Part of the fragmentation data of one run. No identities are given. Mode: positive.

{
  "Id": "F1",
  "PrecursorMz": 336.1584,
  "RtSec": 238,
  "data": {"123.118": 8.7,"124.112": 58.2,"136.052": 100.0,"137.058": 4.8,"138.049": 27.7,"162.068": 6.4,"171.113": 4.9,"295.192": 5.1,"307.098": 6.5}
}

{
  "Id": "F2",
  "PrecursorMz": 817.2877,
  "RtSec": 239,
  "data": {"137.059": 6.9,"151.039": 100.0,"152.044": 5.8,"153.055": 74.8,"154.058": 9.4,"259.096": 12.0,"301.109": 14.2,"311.095": 6.5,"325.108": 7.0,"327.085": 8.1,"339.122": 5.5,"351.128": 6.0,"497.159": 51.1,"498.164": 20.5,"499.170": 12.0,"500.180": 6.4,"511.169": 5.7,"539.171": 12.5,"662.217": 26.9,"663.221": 32.6,"664.227": 6.9,"665.233": 7.8}
}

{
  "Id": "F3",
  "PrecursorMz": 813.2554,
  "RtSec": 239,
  "data": {"151.039": 100.0,"153.055": 65.4,"259.098": 9.8,"299.091": 5.8,"301.105": 9.8,"311.091": 11.3,"327.087": 14.2,"351.131": 9.7,"362.117": 7.3,"363.124": 5.9,"451.142": 5.3,"497.161": 32.4,"498.165": 13.6,"499.170": 6.7,"510.163": 6.1,"511.159": 6.0,"538.168": 5.4,"539.171": 11.0,"662.212": 25.1,"663.223": 19.8,"664.218": 7.3,"665.234": 5.6}
}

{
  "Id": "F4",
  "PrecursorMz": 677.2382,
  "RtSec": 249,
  "data": {"137.061": 32.8,"151.040": 100.0,"175.077": 8.3,"189.055": 9.4,"265.086": 12.9,"293.081": 53.4,"294.085": 10.4,"297.116": 7.6,"319.098": 28.1,"320.102": 11.1,"323.129": 15.3,"325.108": 59.0,"326.114": 25.0,"327.124": 10.0,"337.140": 9.4,"351.121": 22.6,"364.132": 12.3,"375.128": 8.9,"471.143": 9.8,"526.201": 38.1,"527.202": 11.1,"677.237": 32.0}
}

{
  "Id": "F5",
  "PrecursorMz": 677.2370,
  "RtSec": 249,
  "data": {"137.060": 37.3,"151.039": 100.0,"152.042": 8.9,"191.070": 11.7,"265.088": 8.1,"293.083": 35.0,"294.088": 10.0,"297.111": 16.0,"319.097": 17.7,"320.100": 7.9,"323.128": 7.8,"325.108": 56.9,"326.111": 11.7,"337.144": 43.0,"338.147": 9.6,"351.122": 20.8,"364.131": 29.6,"365.135": 7.1,"375.124": 9.8,"526.197": 25.5,"527.207": 24.1,"677.237": 28.4}
}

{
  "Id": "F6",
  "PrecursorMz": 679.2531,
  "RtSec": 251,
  "data": {"137.060": 91.5,"151.040": 97.4,"153.054": 24.4,"159.043": 23.7,"163.075": 15.9,"191.071": 15.9,"293.081": 15.6,"297.113": 25.6,"325.108": 19.6,"337.145": 19.9,"348.148": 29.6,"351.157": 100.0,"352.160": 25.4,"362.115": 16.1,"363.122": 20.5,"364.131": 93.0,"365.135": 26.9,"385.135": 15.8,"525.191": 26.4,"526.198": 28.5,"527.205": 37.2,"677.241": 16.0}
}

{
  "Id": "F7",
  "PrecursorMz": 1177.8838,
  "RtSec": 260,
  "data": {"339.268": 6.4,"357.279": 100.0,"358.283": 24.9,"375.291": 16.0,"785.591": 9.1,"786.594": 5.1}
}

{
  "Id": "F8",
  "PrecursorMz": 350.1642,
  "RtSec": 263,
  "data": {"123.044": 5.9,"133.065": 25.9,"137.060": 100.0,"138.063": 11.3,"147.117": 11.7,"147.983": 13.7,"159.041": 6.2,"160.991": 40.5,"165.994": 6.4,"175.111": 45.9,"176.115": 5.9,"179.002": 29.8,"184.004": 6.0,"197.012": 17.6,"203.083": 13.2,"207.137": 6.6,"248.074": 6.6,"266.082": 7.5,"284.094": 5.9,"298.052": 20.2,"316.064": 16.3,"334.074": 6.5}
}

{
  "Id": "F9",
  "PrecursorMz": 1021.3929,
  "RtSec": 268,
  "data": {"137.059": 12.1,"138.057": 7.1,"151.039": 100.0,"152.042": 8.3,"168.066": 10.2,"204.087": 9.6,"205.122": 10.2,"217.129": 7.0,"259.098": 9.8,"274.091": 8.1,"297.113": 14.6,"337.146": 9.9,"339.122": 7.7,"339.162": 7.1,"351.117": 8.0,"483.177": 8.8,"484.182": 6.6,"497.166": 15.6,"498.162": 14.4,"499.185": 8.1,"869.361": 10.0,"1019.394": 8.5}
}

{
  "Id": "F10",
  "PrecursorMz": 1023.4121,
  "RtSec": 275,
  "data": {"129.103": 5.1,"137.060": 20.4,"138.055": 4.5,"151.039": 100.0,"152.043": 7.5,"165.095": 4.8,"205.126": 4.7,"259.097": 8.2,"297.115": 5.3,"337.148": 5.8,"341.175": 5.5,"359.128": 5.8,"363.155": 17.2,"366.141": 4.6,"497.162": 27.9,"515.176": 8.3,"871.380": 15.1,"872.375": 5.4,"873.383": 4.6,"1005.403": 6.3,"1006.417": 5.5,"1023.408": 5.3}
}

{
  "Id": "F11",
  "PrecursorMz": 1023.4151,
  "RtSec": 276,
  "data": {"137.060": 13.5,"138.056": 6.7,"151.039": 100.0,"152.041": 7.9,"204.086": 7.7,"205.126": 6.1,"259.099": 10.7,"274.091": 6.7,"297.113": 5.2,"327.160": 6.8,"339.118": 5.5,"359.125": 9.3,"363.154": 8.7,"497.158": 40.8,"498.163": 15.4,"499.166": 7.3,"515.171": 5.8,"689.238": 7.5,"871.361": 13.9,"872.368": 5.4,"1005.411": 7.5,"1023.420": 4.7}
}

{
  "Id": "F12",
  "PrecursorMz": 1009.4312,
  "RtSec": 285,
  "data": {"137.060": 28.2,"138.057": 7.4,"151.039": 100.0,"152.042": 8.2,"203.105": 5.4,"205.121": 17.1,"207.136": 4.7,"217.118": 5.0,"259.101": 5.2,"335.129": 5.3,"339.163": 4.1,"341.156": 4.2,"349.138": 4.3,"377.137": 5.8,"483.182": 35.4,"484.183": 12.0,"501.191": 8.8,"1009.432": 7.0}
}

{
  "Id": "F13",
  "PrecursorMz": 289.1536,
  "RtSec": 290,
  "data": {"118.922": 10.9,"136.932": 100.0,"154.942": 51.4,"171.083": 5.8,"172.952": 27.4,"192.958": 29.5,"210.968": 31.4,"212.984": 4.1,"228.979": 18.1}
}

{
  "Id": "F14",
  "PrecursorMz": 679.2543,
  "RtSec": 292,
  "data": {"137.059": 6.9,"151.040": 28.5,"261.091": 6.1,"275.106": 6.1,"293.120": 6.4,"307.135": 5.2,"310.122": 13.7,"311.122": 4.6,"325.143": 100.0,"326.148": 27.5,"339.116": 5.6,"353.138": 4.9,"403.157": 4.9,"527.207": 9.7,"528.215": 4.8,"677.237": 5.6,"679.250": 6.5}
}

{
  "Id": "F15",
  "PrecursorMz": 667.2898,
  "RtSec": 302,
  "data": {"122.039": 6.0,"137.060": 100.0,"151.040": 27.2,"151.073": 22.3,"152.076": 6.6,"159.082": 12.9,"165.091": 34.0,"166.092": 6.9,"177.091": 14.2,"203.105": 21.9,"205.122": 8.4,"307.094": 6.9,"326.113": 7.1,"339.125": 35.2,"340.126": 6.0,"341.172": 8.9,"473.166": 19.7,"475.172": 5.7,"529.224": 6.4,"622.030": 34.9,"665.278": 17.0,"667.291": 12.1}
}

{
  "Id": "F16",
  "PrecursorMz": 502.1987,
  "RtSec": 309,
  "data": {"137.060": 5.0,"151.039": 19.2,"156.012": 15.0,"219.174": 100.0,"220.178": 24.4,"281.078": 4.6,"285.017": 6.5,"301.015": 5.0,"334.116": 4.7,"340.126": 12.3,"374.172": 6.1,"379.154": 8.0,"441.178": 5.6,"459.182": 5.4,"488.193": 6.5,"502.200": 92.0}
}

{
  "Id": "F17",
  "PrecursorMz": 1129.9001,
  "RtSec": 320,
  "data": {"323.274": 5.4,"341.285": 14.1,"359.295": 100.0,"360.298": 23.0}
}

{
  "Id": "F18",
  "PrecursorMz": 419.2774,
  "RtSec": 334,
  "data": {"112.050": 2.5,"133.062": 3.8,"171.061": 2.2,"183.054": 2.4,"277.071": 2.3,"321.137": 3.0,"333.165": 3.0,"339.165": 3.7,"339.222": 12.8,"340.162": 2.4,"340.225": 2.6,"357.227": 5.3,"393.195": 8.7,"417.225": 5.9,"419.276": 100.0}
}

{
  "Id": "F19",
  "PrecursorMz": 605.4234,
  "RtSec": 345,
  "data": {"163.110": 3.9,"605.423": 100.0}
}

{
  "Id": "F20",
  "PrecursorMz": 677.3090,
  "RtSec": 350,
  "data": {"159.042": 43.1,"203.107": 5.6,"213.088": 17.8,"214.092": 4.4,"349.142": 55.4,"350.142": 9.3,"351.157": 100.0,"352.160": 16.0,"677.307": 59.9}
}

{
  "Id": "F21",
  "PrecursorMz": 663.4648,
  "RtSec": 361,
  "data": {"137.059": 6.7,"207.135": 4.2,"313.107": 3.8,"502.194": 6.6,"622.027": 10.8,"660.785": 5.1,"663.467": 100.0}
}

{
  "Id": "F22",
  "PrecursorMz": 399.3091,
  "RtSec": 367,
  "data": {"115.962": 14.6,"116.972": 5.2,"117.959": 7.6,"119.957": 4.2,"133.970": 11.8,"136.955": 2.5,"159.969": 2.9,"243.940": 2.3,"245.936": 2.6,"283.261": 3.2,"311.293": 2.5,"342.115": 6.2,"355.947": 2.5,"357.132": 3.2,"359.133": 3.1,"399.308": 100.0}
}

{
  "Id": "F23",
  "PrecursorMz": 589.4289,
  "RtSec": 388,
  "data": {"475.992": 6.5,"558.014": 15.5,"587.423": 5.6,"589.427": 100.0}
}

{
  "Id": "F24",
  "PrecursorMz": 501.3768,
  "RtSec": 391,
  "data": {"184.886": 7.4,"498.279": 4.6,"501.376": 100.0}
}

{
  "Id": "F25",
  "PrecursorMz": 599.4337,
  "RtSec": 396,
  "data": {"319.195": 74.2,"320.199": 13.6,"337.205": 100.0,"338.208": 22.3,"339.211": 4.3,"355.217": 9.4}
}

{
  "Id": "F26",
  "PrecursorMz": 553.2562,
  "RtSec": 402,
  "data": {"142.939": 1.8,"419.184": 6.8,"420.186": 1.9,"550.631": 13.5,"551.630": 3.6,"553.256": 100.0}
}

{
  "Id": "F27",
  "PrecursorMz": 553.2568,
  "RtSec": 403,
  "data": {"142.938": 7.9,"250.252": 2.6,"264.270": 3.5,"419.178": 7.9,"550.628": 40.0,"551.631": 17.6,"553.256": 100.0}
}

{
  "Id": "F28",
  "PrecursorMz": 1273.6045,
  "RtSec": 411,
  "data": {"581.242": 43.9,"582.248": 11.9,"637.306": 100.0,"638.309": 36.2,"639.312": 7.8,"659.288": 4.4}
}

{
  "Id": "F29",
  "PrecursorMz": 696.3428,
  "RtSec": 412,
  "data": {"283.262": 5.8,"581.241": 16.1,"582.251": 5.2,"637.302": 9.8,"638.313": 4.6,"659.287": 100.0,"660.292": 22.5}
}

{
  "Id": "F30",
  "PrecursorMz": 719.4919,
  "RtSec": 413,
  "data": {"184.074": 28.8,"306.278": 10.4,"307.285": 5.6,"313.279": 3.8,"552.510": 4.2,"659.285": 4.4,"716.481": 4.6,"719.493": 100.0}
}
